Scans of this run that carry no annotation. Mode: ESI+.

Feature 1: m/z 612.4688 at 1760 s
281.0425 3
299.0560 3
315.2843 6
355.0666 25
356.0634 11
357.0582 5
373.0895 3
413.2354 9
415.2538 13
595.4354 5
596.4404 3
597.4537 18
598.4505 7
612.4630 100

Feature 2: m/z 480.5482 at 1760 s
109.0995 1
133.0813 1
256.2961 1
270.3148 2
283.1747 13
284.1820 2
315.2828 1
421.3543 1
429.3676 1
447.3732 4
465.3745 8
466.4011 1
478.4479 1
480.5475 100

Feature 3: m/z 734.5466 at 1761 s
121.0613 5
291.2252 6
349.2722 4
399.2318 5
525.3729 15
583.4214 10
584.4204 6
715.5182 10
716.5212 9
717.5135 12
718.5174 8
731.5421 6
732.5419 37
734.5367 100

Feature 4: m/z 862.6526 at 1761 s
117.0836 65
283.2924 84
285.3087 59
310.2188 70
342.3404 60
419.2908 73
424.3037 59
715.5153 65
733.4980 70
765.4681 60
846.6105 81
847.5917 78
849.5972 100
862.6512 85

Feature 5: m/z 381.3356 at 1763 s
97.0966 4
109.1005 8
110.1009 11
111.1010 7
119.0815 5
121.1029 8
264.2245 4
338.1650 6
341.1717 5
345.3028 8
363.3150 100
364.3161 33
365.3338 6

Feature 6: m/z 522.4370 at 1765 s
99.0396 22
101.0567 22
143.0656 15
145.1228 100
270.0743 54
288.0822 48
325.1827 17
327.2028 15
330.1258 11
344.0685 11
407.3353 25
505.3808 14
520.1830 44
520.3835 12

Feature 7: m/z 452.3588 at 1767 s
101.0556 8
109.1026 9
133.0831 12
363.3237 6
399.3208 11
400.3280 6
407.3342 100
408.3314 24
417.3255 19
419.3423 5
435.3572 28
436.3687 8
450.3857 7
452.3564 14

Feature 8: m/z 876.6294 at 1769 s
101.0546 100
117.0885 13
311.2379 12
315.1777 14
337.1870 22
389.0907 13
424.2902 15
473.2735 14
606.3895 13
638.1501 17
638.3526 16
687.7220 13
861.6049 41
863.5735 22

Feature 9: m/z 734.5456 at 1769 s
133.0762 3
291.2290 5
335.2560 3
399.2398 7
525.3746 17
526.3789 7
583.4186 8
584.4221 3
715.5176 5
717.5153 17
718.5162 9
731.5230 3
732.5389 17
734.5384 100

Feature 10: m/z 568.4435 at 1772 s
87.0379 5
269.2466 11
283.1712 5
301.2704 5
315.2833 6
369.2112 20
371.2242 22
372.2252 5
465.3686 5
551.4205 7
553.4263 21
554.4298 5
566.6176 22
568.4379 100

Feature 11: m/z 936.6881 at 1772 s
289.1122 56
291.2154 43
327.2434 42
335.1619 57
337.1674 100
355.1445 93
383.1735 44
471.3137 47
529.3445 49
563.4322 48
598.5245 45
629.3723 83
791.9142 49
921.6342 69

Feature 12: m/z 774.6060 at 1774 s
133.0824 21
291.2349 22
299.1939 16
317.2364 12
335.2577 16
443.2627 21
547.3311 24
569.3988 99
570.3946 15
627.4360 18
757.5559 100
758.5630 67
759.5598 24
761.5409 45

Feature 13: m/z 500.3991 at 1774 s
91.0502 5
101.0556 6
105.0734 4
121.0645 6
261.2179 4
281.1758 7
291.2303 100
292.2305 21
305.2505 9
349.2690 7
483.3679 13
497.3409 6
498.3403 16

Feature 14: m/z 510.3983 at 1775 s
283.1741 6
301.2682 7
327.2015 8
407.3349 100
408.3369 25
495.3859 12
510.3983 36

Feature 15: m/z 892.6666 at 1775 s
269.2163 41
291.2053 41
337.1901 42
354.9375 57
418.1532 53
423.3167 58
452.8874 40
570.9146 40
597.3933 42
671.3576 44
837.5215 50
876.6089 100
877.6124 78
889.2392 44

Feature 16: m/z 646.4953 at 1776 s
291.2274 27
307.2546 30
311.1796 28
331.2554 21
337.1777 55
338.1727 23
437.3200 26
459.2709 18
495.3635 31
627.4578 68
628.4666 27
629.4584 80
630.4591 20
644.4928 100

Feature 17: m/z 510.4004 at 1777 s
301.2722 7
327.1984 6
407.3351 100
408.3376 22
495.3854 12
510.3949 34

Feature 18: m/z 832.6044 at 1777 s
101.0559 50
102.0602 4
543.1562 2
816.5782 4
817.5931 5
832.5943 100

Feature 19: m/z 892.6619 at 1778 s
89.0565 55
107.0108 38
117.0896 34
283.3022 36
284.3205 37
316.1196 36
329.2964 33
356.1453 33
400.3786 40
424.2912 39
527.9376 35
609.2598 35
876.6259 100
877.6340 89

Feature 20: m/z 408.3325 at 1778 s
116.0493 5
133.0867 18
363.3097 100
364.3102 21
365.3177 9
373.4000 4
391.3347 24
392.3203 5
406.3399 6

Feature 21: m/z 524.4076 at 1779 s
103.0763 9
269.2534 15
315.2936 13
325.1867 30
327.1977 76
328.2035 8
341.2120 12
421.3558 16
507.3860 19
509.4043 40
510.4030 10
522.3492 7
522.5910 21
524.4119 100

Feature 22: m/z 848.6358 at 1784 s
103.0364 8
111.1108 7
133.0829 15
285.2791 8
286.2648 8
309.1779 12
353.2171 7
398.2501 6
425.2912 20
831.6111 20
832.6060 66
833.6038 18
834.5923 7
848.6343 100

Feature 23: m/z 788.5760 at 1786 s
101.0568 27
102.0626 2
771.5395 2
772.5632 2
773.5509 2
788.5684 100

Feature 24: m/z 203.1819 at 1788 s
91.0506 27
93.0646 8
95.0797 56
103.0503 21
105.0689 100
107.0900 15
109.0988 51
115.0539 24
117.0667 25
119.0866 30
120.0854 8
123.1131 18
129.0673 18
133.0969 17

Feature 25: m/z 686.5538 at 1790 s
121.0620 20
269.1740 20
291.2308 27
331.2584 21
335.2542 40
337.1980 26
355.2088 68
459.2754 24
481.3464 100
539.3889 34
669.5095 59
670.5147 17
671.4928 28
673.4850 92

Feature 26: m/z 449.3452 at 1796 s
95.0832 40
125.1581 27
133.0909 34
239.1434 24
309.1595 25
311.2072 38
317.2365 23
413.3292 33
415.2954 35
416.2814 25
429.2931 28
431.3495 56
433.3638 28
447.3252 100

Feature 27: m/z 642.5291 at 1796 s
291.2307 22
311.1837 60
315.1940 41
331.2593 19
337.1821 24
351.1939 16
415.2519 51
437.3201 21
495.3655 37
625.4820 100
626.4879 39
627.4697 58
628.4633 25
629.4557 42

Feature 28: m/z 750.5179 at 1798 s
107.0235 2
109.0199 1
301.2660 2
309.1845 1
337.1722 1
341.3409 3
547.3419 1
565.2872 2
730.5522 1
733.4751 3
734.4972 1
747.5637 7
748.5493 6
750.5089 100

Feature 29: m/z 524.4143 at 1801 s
133.0846 5
269.2434 6
315.2865 5
325.1852 52
326.1870 7
327.1960 22
421.3470 12
422.3512 6
465.3714 5
506.3233 14
507.3671 9
509.3994 13
522.5865 13
524.4128 100

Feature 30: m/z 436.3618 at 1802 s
87.0362 43
93.0634 22
133.0936 23
307.2562 14
333.2974 56
334.3011 15
363.2785 13
377.3193 17
392.2992 14
403.3394 33
419.3351 18
421.3515 100
434.3610 27
436.3667 55

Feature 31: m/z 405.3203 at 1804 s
105.0625 22
121.1297 29
122.0522 23
270.0765 27
275.2484 39
295.1783 39
307.2003 33
319.1306 27
363.2949 24
365.2852 24
388.3002 24
391.3250 39
403.2939 49
405.3220 100

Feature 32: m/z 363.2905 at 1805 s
119.0830 2
120.0357 3
121.0417 3
139.0403 51
140.0405 6
251.1674 14
319.1371 3
327.3908 3
346.2701 3
361.2338 4
363.2891 100

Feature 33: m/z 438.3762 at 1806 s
87.0399 18
103.0731 100
104.0737 13
133.0819 33
253.1672 17
301.2693 30
377.3165 13
399.2083 14
405.3444 15
419.3418 12
421.3476 97
422.3541 36
423.3661 18
436.3794 15

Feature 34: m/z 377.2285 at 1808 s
100.0706 16
101.0539 16
105.0736 17
156.1365 80
318.2912 19
319.2775 20
331.2861 16
333.2882 18
335.3021 18
337.1830 94
340.2927 37
341.2838 16
363.3104 100
375.2583 19

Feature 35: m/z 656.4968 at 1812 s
101.0563 48
102.0581 2
301.2691 2
639.4628 4
641.4768 3
656.4912 100

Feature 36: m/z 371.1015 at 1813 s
106.0867 32
268.9654 7
285.0030 37
287.0468 9
309.3169 9
311.2892 29
312.3208 7
354.3395 12
355.0608 28
356.0635 12
357.0547 10
368.4334 8
369.2955 30
369.4220 100

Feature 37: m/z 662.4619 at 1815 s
107.0227 3
301.2688 5
327.1534 1
337.1733 2
351.1909 3
477.2438 4
478.2455 1
642.4800 1
645.4252 7
646.4338 2
647.4283 2
659.4995 3
660.4861 3
662.4547 100

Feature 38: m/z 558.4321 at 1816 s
305.2469 28
349.2693 42
355.0647 29
356.0728 47
357.0639 100
358.0640 29
371.1013 27
371.2249 32
372.0976 25
373.1003 58
539.4117 57
541.4091 71
556.4352 27
558.4400 29

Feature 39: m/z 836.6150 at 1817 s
91.0543 10
107.0840 10
115.0695 10
273.2244 8
291.2161 13
335.2837 10
569.4021 33
570.4095 24
627.4401 13
628.4448 11
820.5669 18
821.5799 12
822.5716 10
836.6055 100

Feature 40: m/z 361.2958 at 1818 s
87.0413 98
92.9969 49
121.0966 53
232.0485 49
278.2048 35
285.2857 35
306.1628 46
311.2012 37
318.1269 95
345.1345 29
345.3109 52
348.0908 20
359.2387 100
359.3401 34

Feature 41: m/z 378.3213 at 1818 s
87.0382 100
88.0416 8
104.0659 9
107.0711 36
133.0863 10
275.2553 76
276.2555 15
301.2635 5
319.2783 56
320.2912 6
337.1727 11
361.2882 42
362.2912 10
363.3056 25

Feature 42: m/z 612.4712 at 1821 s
101.0566 69
102.0612 4
301.2698 3
355.0696 4
415.2533 3
427.2470 3
595.4360 6
597.4522 5
610.5790 3
612.4646 100

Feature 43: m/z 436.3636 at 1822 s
87.0397 54
107.0793 23
131.0634 14
151.0952 23
333.2915 100
334.3142 11
377.3286 34
378.3177 10
388.7721 10
419.3275 62
420.3483 11
421.3495 95
422.3681 15
434.3689 21

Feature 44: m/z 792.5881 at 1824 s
291.2277 16
313.1978 3
349.2641 3
399.2355 8
525.3796 16
526.3807 7
583.4178 8
584.4174 6
605.5455 16
606.5621 5
641.4654 3
775.5424 10
776.5568 7
792.5821 100

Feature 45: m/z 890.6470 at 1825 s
115.0709 100
116.0751 41
135.1152 27
275.1336 24
327.2538 31
366.2766 29
394.2281 28
444.2546 31
449.3104 37
485.3047 41
490.3427 27
576.4502 25
679.4313 37
874.6189 25

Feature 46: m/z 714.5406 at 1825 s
101.0565 33
315.2875 2
503.3075 2
515.2986 2
516.3025 2
523.4701 1
547.3796 2
697.4972 3
698.4908 2
699.5090 2
712.5389 8
714.5315 100

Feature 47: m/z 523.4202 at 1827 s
99.0378 13
133.0857 13
283.1712 11
283.2642 10
315.2840 10
325.1818 82
327.1971 56
421.3469 21
505.4124 11
507.3893 12
509.3981 30
520.5795 100
521.4298 7
521.5812 85

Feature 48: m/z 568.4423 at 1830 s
101.0564 100
102.0613 4
369.2096 5
371.2249 6
383.2240 5
551.4127 5
553.4255 5
568.4393 75

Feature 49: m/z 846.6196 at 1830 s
101.0518 24
102.0539 7
115.0746 100
116.0768 15
117.0815 8
287.2539 5
292.0524 5
307.7308 6
400.2490 5
457.3268 5
542.1564 8
668.5762 5
831.5794 10
832.6034 10

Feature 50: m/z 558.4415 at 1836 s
133.0834 7
281.1697 16
291.2304 100
292.2349 24
299.2581 9
305.2500 13
309.2788 8
349.2760 18
371.2243 10
539.4106 19
540.4135 8
541.4058 32
542.4130 13
556.4321 7

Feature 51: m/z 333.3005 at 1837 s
85.0917 20
87.0398 100
88.0396 20
91.0442 8
103.0749 50
266.1751 14
275.2385 15
276.2622 17
282.9961 6
297.1053 16
316.2581 14
317.2640 23
323.2309 5
331.2139 25

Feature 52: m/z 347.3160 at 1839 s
89.0505 26
97.1030 28
97.9645 13
102.8569 11
103.0751 100
116.0440 55
151.1179 11
298.2029 22
299.1505 17
309.2228 26
317.2580 18
329.2652 15
333.2932 21
345.2338 17

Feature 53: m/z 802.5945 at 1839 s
101.0573 7
115.0734 65
116.0764 6
301.2782 4
802.5853 100

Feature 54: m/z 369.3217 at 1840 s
367.2844 100

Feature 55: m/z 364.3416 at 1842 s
89.0532 6
107.0677 11
111.1121 4
113.1324 5
133.0828 28
151.0945 29
285.2745 8
347.3130 100
348.3183 27
349.3160 5

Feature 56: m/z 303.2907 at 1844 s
91.0463 31
107.0665 100
109.0464 51
114.0577 9
269.7738 22
288.1390 9

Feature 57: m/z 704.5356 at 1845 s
291.2280 13
311.1870 22
331.2583 12
337.1929 7
355.2099 9
371.0938 6
437.3238 23
495.3657 25
503.2982 7
685.5161 12
687.5046 24
688.5012 12
702.5276 36
704.5253 100

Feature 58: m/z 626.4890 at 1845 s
95.0821 3
101.0568 62
102.0587 4
283.2623 5
315.1936 13
337.1736 8
356.2234 3
371.2173 3
415.2602 4
427.2484 10
609.4484 9
610.4583 4
624.4812 3
626.4807 100

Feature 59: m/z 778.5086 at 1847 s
117.0702 6
130.0391 4
133.0915 5
284.3004 4
291.2309 6
307.2562 4
308.2475 4
337.1617 4
341.3330 11
342.3363 5
480.3438 5
761.4876 5
762.4894 6
778.5054 100

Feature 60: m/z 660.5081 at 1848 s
305.2420 40
311.1827 61
337.1754 27
351.1949 42
352.1998 15
451.3417 34
459.2780 31
460.2871 13
509.3753 26
641.4761 47
642.4757 27
643.4722 50
644.4751 25
658.5018 100

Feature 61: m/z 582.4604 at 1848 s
95.0816 5
101.0573 98
133.0885 4
283.2569 13
315.2926 5
371.2245 11
383.2286 12
565.4280 7
567.4353 5
580.5760 5
582.4525 100

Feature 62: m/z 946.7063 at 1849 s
97.1021 42
115.0742 70
270.0461 45
319.2650 43
345.1955 58
351.2003 100
392.2092 41
409.3223 43
430.2920 40
437.8283 47
591.5937 73
599.4948 40
679.3754 43
931.6712 58

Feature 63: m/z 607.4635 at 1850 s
95.0819 9
109.0958 6
117.0828 6
133.0809 5
291.2126 8
307.2629 100
308.2609 22
309.2705 10
315.1914 12
355.0657 14
439.3213 6
589.4334 20
590.4250 8
605.4103 13

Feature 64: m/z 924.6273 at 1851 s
105.0430 92
149.0761 59
307.2485 64
321.2406 100
329.2101 82
353.1583 64
373.1119 64
394.3252 70
403.2024 77
418.0991 86
446.4031 67
621.5062 62
623.2740 62
785.6973 67

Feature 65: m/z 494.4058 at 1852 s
101.0563 100
117.0862 19
133.0838 9
270.3174 14
283.2549 27
297.1924 14
301.2702 12
311.2020 21
459.3720 11
461.3929 11
475.3695 7
477.4020 8
479.3983 28
492.3306 20

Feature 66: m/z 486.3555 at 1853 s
107.0238 15
109.0245 3
133.0830 8
151.0551 7
301.1396 46
301.2548 9
303.1429 10
351.1936 5
449.3942 6
469.3274 22
470.3409 4
471.3282 9
484.3751 6
486.3498 100

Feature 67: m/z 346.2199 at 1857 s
98.0037 1
112.0222 1
113.0283 10
114.0326 1
116.0504 1
119.0768 1
126.0347 4
128.0410 1
142.0388 1
144.0498 7
346.2173 100

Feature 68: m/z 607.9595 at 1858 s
117.0894 58
291.2183 61
299.0585 25
309.2737 38
315.1885 100
349.2531 71
355.0735 36
356.2154 27
407.3073 46
411.3509 27
465.3392 60
589.4326 33
605.4189 49
606.4373 72

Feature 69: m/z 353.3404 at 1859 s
95.0830 17
105.0771 18
109.1045 52
121.1158 14
123.1182 27
125.1259 11
127.1064 13
268.2516 15
276.2672 12
300.1858 11
301.1731 12
317.3197 17
335.3013 27
351.1923 100

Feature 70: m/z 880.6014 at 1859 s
105.0244 100
117.0832 64
275.1849 54
375.2969 50
399.3904 49
415.2968 63
425.1353 49
485.1919 49
521.3548 49
522.6040 57
547.3709 71
568.3136 58
598.5917 49
818.6283 49

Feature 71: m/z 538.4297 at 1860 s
101.0572 100
109.0994 4
283.1751 5
283.2576 7
327.2052 7
339.1989 16
519.4107 6
535.5909 6
536.5872 19
538.4305 37

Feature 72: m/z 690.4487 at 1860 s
117.0691 31
121.0703 8
133.0940 7
135.0805 7
291.2215 19
307.2516 9
321.1799 7
349.1774 8
547.3014 7
553.4374 11
671.4928 33
672.4877 29
673.4559 13
688.5175 100

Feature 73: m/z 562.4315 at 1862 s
95.0799 5
307.2622 100
308.2655 20
309.2713 5
545.3989 19
546.4039 6
547.4232 4
562.4257 34

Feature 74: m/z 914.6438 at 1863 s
109.0931 35
129.0878 27
136.1190 14
262.2048 18
269.0890 13
273.2732 17
309.2737 100
310.2751 76
311.2922 19
315.1930 39
341.3390 23
353.1442 14
607.3913 23
864.6032 19

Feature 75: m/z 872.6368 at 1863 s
111.0414 16
129.1284 13
309.2758 100
310.2789 88
311.2871 21
320.8381 15
351.1872 22
371.1547 13
707.4913 16
738.4711 14
750.4993 15
839.6011 14
856.5864 19
857.5865 28

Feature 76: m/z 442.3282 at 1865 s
95.0812 4
105.0695 3
107.0263 22
109.0193 6
109.1042 4
257.1168 10
301.2740 4
401.2795 4
405.3503 7
423.3678 7
425.3034 19
426.3270 5
440.3271 8
442.3234 100

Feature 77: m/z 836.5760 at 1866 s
105.0314 19
106.0371 7
149.0596 22
284.2812 5
311.3147 5
316.1132 6
401.3217 5
483.3709 6
502.2173 10
522.6115 9
523.6033 9
803.7737 5
821.5304 5
836.5778 100

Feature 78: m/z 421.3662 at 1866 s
95.0796 47
109.0987 44
133.0874 53
277.2164 32
295.2305 31
296.2290 30
319.2842 63
337.1560 32
367.2945 27
403.3449 37
404.3484 25
405.3428 35
407.3345 100
419.3530 44

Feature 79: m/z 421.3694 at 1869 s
109.0973 51
143.0852 27
303.1339 38
315.2266 24
337.1712 33
347.2828 41
364.3012 25
375.2744 35
385.3147 27
404.3493 26
405.3421 64
407.3374 100
419.1465 36
419.3486 78

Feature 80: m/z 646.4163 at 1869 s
117.0769 29
291.2324 30
301.2721 23
324.2534 15
337.1824 82
338.1794 20
459.2836 12
503.2541 19
509.3947 19
627.4750 55
628.4602 43
629.4429 30
643.5357 14
644.4869 100

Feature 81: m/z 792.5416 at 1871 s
97.0986 1
105.0338 14
106.0336 2
149.0596 12
150.0684 1
281.1350 2
311.2961 1
369.3738 2
370.3691 1
605.5458 19
606.5569 3
775.5193 4
776.5395 2
792.5449 100

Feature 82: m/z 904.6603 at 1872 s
115.0714 68
129.0937 64
130.0835 100
281.0549 74
298.1384 67
302.6710 75
311.3353 57
318.1805 54
337.1644 56
386.8076 56
389.2441 58
705.4553 85
799.7630 58
850.5439 57

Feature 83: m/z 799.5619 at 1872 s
283.2535 23
295.6837 22
309.2865 25
313.3099 20
353.2083 26
366.3024 21
383.3112 22
419.3322 28
547.3197 20
627.4616 39
628.4662 25
783.5675 56
785.5838 100
799.5522 95

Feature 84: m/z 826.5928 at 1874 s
111.0816 25
133.0826 5
139.0820 5
283.1871 5
292.2257 4
309.2802 39
330.7479 3
341.3303 4
387.7686 4
400.3740 4
810.5578 4
811.5907 11
812.5715 6
826.5858 100

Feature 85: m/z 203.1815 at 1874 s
92.0298 35
93.0618 54
95.0813 89
96.0837 31
103.0556 55
105.0655 100
107.0939 30
109.1051 91
115.0496 56
119.0837 29
120.0918 34
123.1109 47
145.0739 25
146.0523 30

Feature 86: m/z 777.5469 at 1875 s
117.0863 9
283.2928 19
291.2141 19
296.1877 12
313.3045 18
327.1975 10
341.3389 20
342.3416 12
399.3788 15
400.3836 9
457.4334 10
760.5649 12
769.5110 10
777.5434 100

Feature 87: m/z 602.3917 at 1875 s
107.0845 11
117.0669 40
283.1651 11
291.2281 32
301.2739 15
335.2595 15
415.2479 20
441.3096 11
459.2369 31
565.4109 17
583.4312 100
584.4384 24
585.4336 15
600.4581 69

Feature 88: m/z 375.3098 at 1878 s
101.0551 100
107.0666 5
133.0837 6
259.1537 5
263.2265 9
283.2408 6
290.0747 5
327.2808 6
337.1659 17
339.2030 5
342.2158 5
373.1355 8
373.2574 12
375.3071 26

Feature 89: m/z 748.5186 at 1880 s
105.0327 13
106.0334 1
149.0597 11
150.0627 2
281.1409 1
311.2990 1
341.3347 2
729.5365 2
730.5225 2
731.5083 3
732.4910 1
745.5349 1
746.5558 10
748.5172 100

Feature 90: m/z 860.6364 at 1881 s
129.0898 56
130.0882 62
153.1215 39
309.1988 41
323.2775 40
337.1967 39
341.3425 87
399.3839 62
424.3069 35
461.2808 39
571.8953 36
589.5423 39
679.4522 37
860.6400 100

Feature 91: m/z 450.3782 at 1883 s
101.0566 22
283.2614 100
284.2639 17

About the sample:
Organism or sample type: Streptomyces
Acquired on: micrOTOF-Q II
Insecticidal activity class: A
Method: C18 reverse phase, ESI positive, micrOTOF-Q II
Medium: A1 liquid medium
Extract: ethyl acetate
Material: bacterial culture extract
Title: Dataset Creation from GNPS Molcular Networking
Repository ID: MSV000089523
